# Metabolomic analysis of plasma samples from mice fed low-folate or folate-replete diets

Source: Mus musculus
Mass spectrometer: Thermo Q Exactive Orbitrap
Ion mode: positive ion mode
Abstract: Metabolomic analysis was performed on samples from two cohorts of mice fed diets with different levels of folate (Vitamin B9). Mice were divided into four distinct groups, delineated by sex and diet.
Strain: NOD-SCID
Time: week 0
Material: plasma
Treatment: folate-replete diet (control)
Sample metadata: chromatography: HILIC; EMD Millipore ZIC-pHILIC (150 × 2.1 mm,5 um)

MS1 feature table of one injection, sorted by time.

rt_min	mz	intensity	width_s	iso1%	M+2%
6.74	211.069	7.9e5	14	-	-
6.74	194.085	6.6e5	75	-	-
6.74	455.180	5.7e5	14	23	-
6.74	212.013	3.6e5	15	-	-
6.74	229.155	3.1e5	25	-	-
6.74	212.078	1.9e5	45	-	-
6.74	125.107	1.8e5	72	-	-
6.74	219.097	1.2e5	11	-	-
6.74	434.334	1.1e5	32	-	-
6.74	371.315	1.1e5	27	-	-
6.74	163.075	9.9e4	28	-	-
6.76	90.091	9.3e5	19	-	-
6.76	244.079	3.9e5	37	-	-
6.76	326.844	1.9e5	46	-	-
6.76	307.140	9.8e4	14	-	-
6.76	322.187	9.5e4	7	-	-
6.78	400.244	3.1e5	68	37	-
6.78	237.087	1.5e5	13	-	-
6.78	200.103	1.4e5	19	-	-
6.78	224.113	1.4e5	24	-	-
6.78	367.142	1.2e5	11	-	-
6.78	184.108	1.1e5	22	-	-
6.78	147.076	1.1e5	25	-	-
6.78	87.044	1.0e5	6	-	-
6.78	123.092	9.4e4	9	-	-
6.78	283.122	8.4e4	11	-	-
6.80	119.016	4.4e5	13	-	-
6.80	150.113	2.9e5	12	-	-
6.80	182.067	2.0e5	12	-	-
6.80	161.092	1.7e5	18	-	-
6.80	800.614	1.1e5	18	-	-
6.80	176.092	1.0e5	12	-	-
6.82	139.095	3.9e5	8	-	-
6.82	134.081	3.3e5	19	-	-
6.82	315.166	3.0e5	20	-	-
6.82	212.179	2.8e5	27	-	-
6.82	405.199	2.5e5	24	-	-
6.82	128.954	2.4e5	27	-	-
6.82	109.101	2.1e5	73	-	-
6.82	227.064	1.9e5	12	-	-
6.82	190.107	1.9e5	33	-	-
6.82	134.060	1.6e5	17	-	-
6.82	142.098	1.2e5	50	-	-
6.82	154.086	1.0e5	9	-	-
6.84	139.055	8.9e5	12	-	-
6.84	139.044	8.6e5	9	-	-
6.84	237.911	4.7e5	34	-	-
6.84	113.107	2.4e5	8	-	-
6.84	286.076	2.1e5	13	-	-
6.84	126.074	1.8e5	47	-	-
6.84	228.050	1.4e5	12	-	-
6.84	190.050	1.4e5	41	-	-
6.84	84.396	1.4e5	20	-	-
6.84	148.061	1.3e5	14	-	-
6.84	391.960	1.1e5	18	-	-
6.84	462.146	1.0e5	30	-	-
6.84	153.066	9.3e4	21	-	-
6.84	382.057	8.3e4	9	-	-
6.86	103.955	6.1e5	87	-	-
6.86	186.124	3.5e5	132	-	-
6.86	167.082	1.8e5	30	-	-
6.86	282.108	1.2e5	13	-	-
6.88	280.139	7.6e5	15	-	-
6.88	241.998	4.8e5	13	-	-
6.88	162.113	4.6e5	21	-	-
6.88	319.136	3.3e5	15	-	-
6.88	93.045	3.0e5	13	-	-
6.88	291.031	2.6e5	12	-	-
6.88	217.068	2.5e5	11	-	-
6.88	180.077	2.3e5	13	-	-
6.88	367.150	2.2e5	13	-	-
6.88	94.052	1.7e5	9	-	-
6.88	827.264	1.6e5	17	-	-
6.88	192.888	1.6e5	28	-	-
6.88	199.169	1.4e5	21	-	-
6.88	100.112	1.4e5	11	-	-
6.88	194.886	1.2e5	32	-	-
6.88	261.121	1.2e5	15	-	-
6.88	106.050	1.1e5	9	-	-
6.90	112.087	1.1e6	72	-	-
6.90	754.218	7.6e5	12	43	17
6.90	322.847	3.1e5	38	-	-
6.90	313.176	2.8e5	74	-	-
6.90	230.113	2.2e5	24	-	-
6.90	243.997	2.1e5	11	-	-
6.90	290.269	1.8e5	86	-	-
6.90	343.161	1.5e5	20	-	-
6.90	237.196	1.3e5	24	-	-
6.90	231.134	9.8e4	28	-	-
6.90	127.050	9.3e4	12	-	-
6.90	173.128	8.4e4	8	-	-
6.91	240.096	4.6e5	13	-	-
6.91	324.845	4.2e5	36	-	-
6.91	330.931	2.7e5	13	-	-
6.91	139.061	1.9e5	12	-	-
6.91	210.899	1.9e5	27	-	-
6.91	157.097	1.8e5	20	-	-
6.91	332.929	1.8e5	13	-	-
6.91	190.098	1.5e5	37	-	-
6.91	99.055	1.2e5	39	-	-
6.91	202.090	1.2e5	15	-	-
6.91	131.082	1.1e5	8	-	-
6.91	124.039	8.6e4	8	-	-
6.93	188.128	6.8e5	15	-	-
6.93	114.055	6.6e5	14	-	-
6.93	139.008	5.3e5	6	-	-
6.93	302.121	2.1e5	14	-	-
6.93	234.918	2.0e5	21	-	-
6.93	180.102	1.5e5	37	-	-
6.93	175.090	1.2e5	28	-	-
6.93	656.168	1.1e5	15	-	-
6.93	277.199	1.0e5	17	-	-
6.93	281.142	9.7e4	13	-	-
6.93	219.195	9.4e4	9	-	-
6.95	188.103	7.5e5	15	-	-
6.95	763.264	1.3e5	11	-	-
6.95	359.184	1.1e5	8	-	-
6.97	201.087	9.7e5	15	-	-
6.97	218.114	7.4e5	14	-	-
6.97	182.081	2.6e5	17	-	-
6.97	289.040	2.0e5	12	-	-
6.97	168.077	1.8e5	20	-	-
6.97	192.038	1.5e5	8	-	-
6.97	208.064	1.3e5	11	-	-
6.97	236.916	1.2e5	33	-	-
6.97	179.045	9.5e4	8	-	-
6.97	371.032	9.4e4	6	-	-
6.99	159.077	6.5e5	14	-	-
6.99	121.966	4.4e5	166	-	-
6.99	245.077	3.3e5	14	-	-
6.99	209.056	3.2e5	14	-	-
6.99	187.058	2.3e5	12	-	-
6.99	283.032	1.7e5	12	-	-
6.99	203.053	1.7e5	12	-	-
6.99	396.916	1.2e5	31	-	-
6.99	102.091	9.7e4	20	-	-
6.99	426.198	9.6e4	17	-	-
7.01	101.060	5.1e5	24	-	-
7.01	74.024	4.6e5	14	-	-
7.01	719.239	2.8e5	11	51	-
7.01	136.022	2.1e5	66	-	-
7.01	272.076	1.8e5	15	-	-
7.01	206.140	1.3e5	13	-	-
7.01	215.139	1.1e5	8	-	-
7.03	198.124	3.8e5	15	-	-
7.03	120.066	3.7e5	18	-	-
7.03	834.215	1.9e5	12	-	-
7.03	729.368	1.8e5	14	75	-
7.03	478.146	1.4e5	13	-	-
7.03	212.033	1.1e5	28	-	-
7.03	289.055	8.4e4	7	-	-
7.05	104.074	3.1e5	11	-	-
7.05	123.964	2.7e5	88	-	-
7.05	170.056	2.6e5	12	-	-
7.05	147.984	1.9e5	57	-	-
7.05	104.042	1.8e5	12	-	-
7.05	136.062	1.1e5	13	-	-
7.07	168.069	5.5e5	14	-	-
7.07	166.073	5.3e5	13	-	-
7.07	745.255	2.4e5	9	64	-
7.07	232.118	1.2e5	12	-	-
7.09	834.817	7.6e5	14	-	-
7.09	129.102	6.8e5	12	-	-
7.09	217.155	6.2e5	20	16	-
7.09	341.174	2.6e5	11	-	-
7.09	758.741	2.1e5	9	-	-
7.09	619.185	1.3e5	47	-	-
7.09	154.134	1.2e5	9	-	-
7.09	244.118	1.2e5	14	-	-
7.09	87.510	1.1e5	15	-	-
7.11	84.081	8.3e5	13	-	-
7.11	118.081	3.7e5	12	-	-
7.11	893.005	1.5e5	11	-	-
7.11	811.666	1.3e5	24	-	-
7.11	215.035	1.2e5	25	-	-
7.11	195.123	1.2e5	7	-	-
7.11	520.340	9.2e4	21	-	-
7.13	212.087	8.1e5	32	-	-
7.13	614.180	5.8e5	47	-	-
7.13	216.123	1.4e5	18	-	-
7.13	447.347	1.1e5	32	-	-
7.13	230.122	9.8e4	14	-	-
7.15	772.583	3.6e5	22	-	-
7.15	734.568	2.7e5	20	-	-
7.15	317.111	2.4e5	15	-	-
7.15	163.133	1.7e5	78	-	-
7.15	273.048	1.6e5	14	-	-
7.15	253.130	1.5e5	11	-	-
7.15	172.108	1.5e5	8	-	-
7.15	373.138	1.3e5	18	-	-
7.15	77.092	1.2e5	7	-	-
7.15	81.472	9.3e4	12	-	-
7.17	262.091	5.8e5	15	-	-
7.17	257.074	4.2e5	13	-	-
7.17	283.127	3.4e5	15	-	-
7.17	178.107	2.9e5	12	-	-
7.17	739.268	2.6e5	19	46	-
7.17	182.048	1.9e5	13	-	-
7.17	193.095	1.9e5	52	-	-
7.17	80.049	1.9e5	32	-	-
7.17	84.396	1.8e5	14	-	-
7.17	731.259	1.7e5	14	-	-
7.17	374.213	1.7e5	11	-	-
7.17	234.012	1.7e5	19	-	-
7.17	154.050	1.7e5	14	-	-
7.17	833.587	1.7e5	17	-	-
7.17	165.088	1.6e5	19	-	-
7.17	524.216	1.4e5	19	-	-
7.17	130.081	1.4e5	9	-	-
7.17	226.180	1.2e5	18	-	-
7.17	168.113	8.4e4	12	-	-
7.19	275.039	2.7e5	17	-	-
7.19	615.184	2.2e5	47	-	-
7.19	758.923	1.9e5	9	-	-
7.19	96.068	1.7e5	15	-	-
7.19	207.019	1.4e5	22	-	-
7.19	422.184	1.4e5	17	-	-
7.19	196.064	1.2e5	17	-	-
7.19	410.184	1.1e5	12	-	-
7.19	198.113	9.7e4	28	-	-
7.19	208.191	9.1e4	27	-	-
7.21	162.050	6.8e5	14	-	-
7.21	176.128	6.3e5	13	-	-
7.21	159.113	5.0e5	12	-	-
7.21	103.955	4.7e5	75	-	-
7.21	119.083	4.5e5	14	-	-
7.21	123.097	4.3e5	14	-	-
7.21	96.081	3.7e5	14	-	-
7.21	192.074	3.5e5	12	-	-
7.21	221.034	2.6e5	13	-	-
7.21	759.015	2.2e5	13	-	-
7.21	356.218	2.1e5	17	-	-
7.21	876.662	1.9e5	14	-	-
7.21	76.088	1.8e5	12	-	-
7.21	73.078	1.7e5	12	-	-
7.21	178.123	1.6e5	81	-	-
7.21	222.097	1.6e5	18	-	-
7.21	156.138	1.5e5	61	-	-
7.21	421.200	1.5e5	18	-	-
7.21	170.082	1.5e5	14	-	-
7.21	314.139	1.2e5	7	-	-
7.21	278.065	1.1e5	9	-	-
7.21	800.615	1.0e5	14	-	-
7.23	927.685	9.5e5	25	-	-
7.23	273.041	5.8e5	15	-	-
7.23	232.014	3.4e5	17	-	-
7.23	500.297	3.4e5	19	42	-
7.23	657.202	2.9e5	47	54	-
7.23	928.019	2.3e5	14	-	-
7.23	145.097	1.5e5	19	-	-
7.23	394.189	1.4e5	25	-	-
7.23	923.904	1.3e5	9	-	-
7.23	332.134	1.1e5	14	-	-
7.23	296.079	1.1e5	5	-	-
7.23	234.071	1.1e5	6	-	-
7.23	438.179	9.0e4	7	-	-
7.23	87.175	8.9e4	9	-	-
7.25	927.795	6.7e5	17	-	-
7.25	225.123	2.8e5	14	-	-
7.25	836.608	2.8e5	21	-	-
7.25	245.150	2.7e5	17	-	-
7.25	140.118	2.3e5	76	-	-
7.25	925.681	2.0e5	9	-	-
7.25	134.096	1.5e5	7	-	-
7.25	138.103	1.2e5	15	-	-
7.25	929.351	1.2e5	9	-	-
7.25	81.033	1.1e5	8	-	-
7.25	123.092	9.3e4	19	-	-
7.27	143.082	6.1e5	12	-	-
7.27	118.083	5.1e5	6	-	-
7.27	175.023	4.1e5	12	-	-
7.27	118.092	3.0e5	13	-	-
7.27	304.175	2.8e5	17	-	-
7.27	758.832	2.2e5	17	-	-
7.27	72.083	2.0e5	11	-	-
7.27	84.396	1.6e5	21	-	-
7.27	210.113	1.4e5	13	-	-
7.27	197.005	9.2e4	7	-	-
7.27	381.180	9.1e4	11	-	-
7.27	140.082	8.4e4	7	-	-
7.29	127.050	1.0e6	6	-	-
7.29	126.103	8.5e5	90	-	-
7.29	926.907	5.9e5	11	78	-
7.29	171.090	4.9e5	18	-	-
7.29	187.108	4.5e5	25	-	-
7.29	170.087	3.5e5	17	-	-
7.29	118.120	3.4e5	15	-	-
7.29	109.076	3.1e5	22	-	-
7.29	81.045	2.7e5	18	-	-
7.29	155.082	1.9e5	13	-	-
7.29	170.150	1.9e5	9	-	-
7.29	876.774	1.8e5	19	94	-
7.29	251.054	1.8e5	58	-	-
7.29	146.081	1.6e5	9	-	-
7.29	118.065	1.2e5	13	-	-
7.29	524.372	1.2e5	12	-	-
7.29	119.093	1.2e5	12	-	-
7.29	400.208	1.1e5	8	-	-
7.29	168.077	1.0e5	9	-	-
7.31	118.053	1.8e5	8	-	-
7.31	277.089	1.6e5	6	-	-
7.31	735.572	1.3e5	17	-	-
7.31	87.511	1.3e5	19	-	-
7.31	125.084	1.2e5	18	-	-
7.31	207.063	1.1e5	5	-	-
7.33	834.917	7.9e5	14	-	-
7.33	322.054	4.3e5	14	-	-
7.33	893.147	2.4e5	12	-	-
7.33	321.082	2.3e5	15	-	-
7.33	759.196	2.0e5	12	-	-
7.33	759.106	2.0e5	11	-	-
7.33	153.041	1.9e5	9	-	-
7.33	197.053	1.7e5	11	-	-
7.33	130.050	1.6e5	20	-	-
7.33	244.094	1.2e5	9	-	-
7.33	252.087	8.7e4	7	-	-
7.33	210.899	8.5e4	8	-	-
7.35	927.018	1.0e6	24	-	-
7.35	306.081	9.7e5	15	15	-
7.35	835.017	6.7e5	13	-	-
7.35	197.129	6.0e5	34	-	-
7.35	158.045	2.4e5	11	-	-
7.35	126.074	1.4e5	28	-	-
7.35	128.954	1.3e5	14	-	-
7.37	175.071	3.3e5	11	-	-
7.37	343.063	2.3e5	13	-	-
7.37	145.050	1.8e5	11	-	-
7.37	259.165	9.5e4	12	-	-
7.37	114.066	8.9e4	13	-	-
7.39	834.315	5.5e5	7	-	-
7.39	138.055	3.0e5	8	-	-
7.39	138.974	1.5e5	11	-	-
7.39	156.102	1.4e5	11	-	-
7.39	146.118	1.1e5	6	-	-
7.41	155.010	4.3e5	12	-	-
7.41	872.125	2.6e5	7	-	-
7.41	876.882	1.8e5	7	-	-
7.41	98.984	1.3e5	11	-	-
7.43	758.742	2.7e5	9	-	-
7.43	217.118	2.2e5	20	-	-
7.43	221.092	1.7e5	11	-	-
7.43	241.129	1.5e5	12	-	-
7.43	190.050	1.2e5	8	-	-
7.43	99.055	1.0e5	9	-	-
7.43	434.335	9.1e4	8	-	-
7.45	834.415	8.3e5	9	-	-
7.45	116.039	7.0e5	14	-	-
7.45	122.079	4.7e5	12	-	-
7.45	835.117	4.4e5	14	-	-
7.45	194.048	2.7e5	13	-	-
7.45	215.139	1.5e5	11	-	-
7.45	203.139	1.4e5	11	-	-
7.45	237.196	1.1e5	19	-	-
7.45	81.248	1.1e5	6	-	-
7.47	219.019	7.7e5	12	-	-
7.47	160.035	7.6e5	12	-	-
7.47	221.017	3.7e5	12	-	-
7.47	333.172	3.4e5	17	-	-
7.47	166.048	2.5e5	11	-	-
7.47	729.243	2.0e5	11	44	-
7.47	371.122	2.0e5	11	-	-
7.47	198.974	1.8e5	9	-	-
7.49	737.253	7.0e5	14	50	-
7.49	158.092	6.3e5	12	-	-
7.49	138.053	5.1e5	11	-	-
7.49	121.087	4.8e5	12	-	-
7.49	963.803	3.0e5	13	-	-
7.49	498.281	2.8e5	14	-	-
7.49	237.148	1.3e5	7	-	-
7.51	872.025	6.0e5	15	-	-
7.51	170.096	4.9e5	49	-	-
7.51	416.028	1.5e5	37	-	-
7.51	107.644	9.8e4	12	-	-
7.53	157.097	4.4e5	15	-	-
7.53	875.733	2.5e5	7	-	-
7.53	966.471	2.0e5	15	-	-
7.53	225.033	1.6e5	13	-	-
7.53	107.607	1.5e5	5	-	-
7.53	74.072	1.4e5	14	-	-
7.53	309.950	1.0e5	7	-	-
7.55	960.466	3.7e5	12	-	-
7.55	835.218	2.7e5	9	-	-
7.55	231.134	1.9e5	17	-	-
7.55	224.113	1.8e5	8	-	-
7.55	107.619	1.5e5	13	-	-
7.55	190.108	1.4e5	12	-	-
7.55	152.071	1.3e5	11	-	-
7.55	107.619	1.2e5	12	-	-
7.55	123.090	9.5e4	8	-	-
7.57	188.103	1.7e5	14	-	-
7.58	241.155	5.1e5	15	-	-
7.58	243.145	4.3e5	13	-	-
7.58	966.805	3.7e5	12	-	-
7.58	971.363	3.0e5	30	-	-
7.58	107.631	1.4e5	12	-	-
7.60	871.926	5.3e5	22	-	-
7.60	963.358	3.1e5	19	-	-
7.60	167.056	1.4e5	9	-	-
7.60	230.114	1.3e5	9	-	-
7.60	107.595	1.3e5	15	-	-
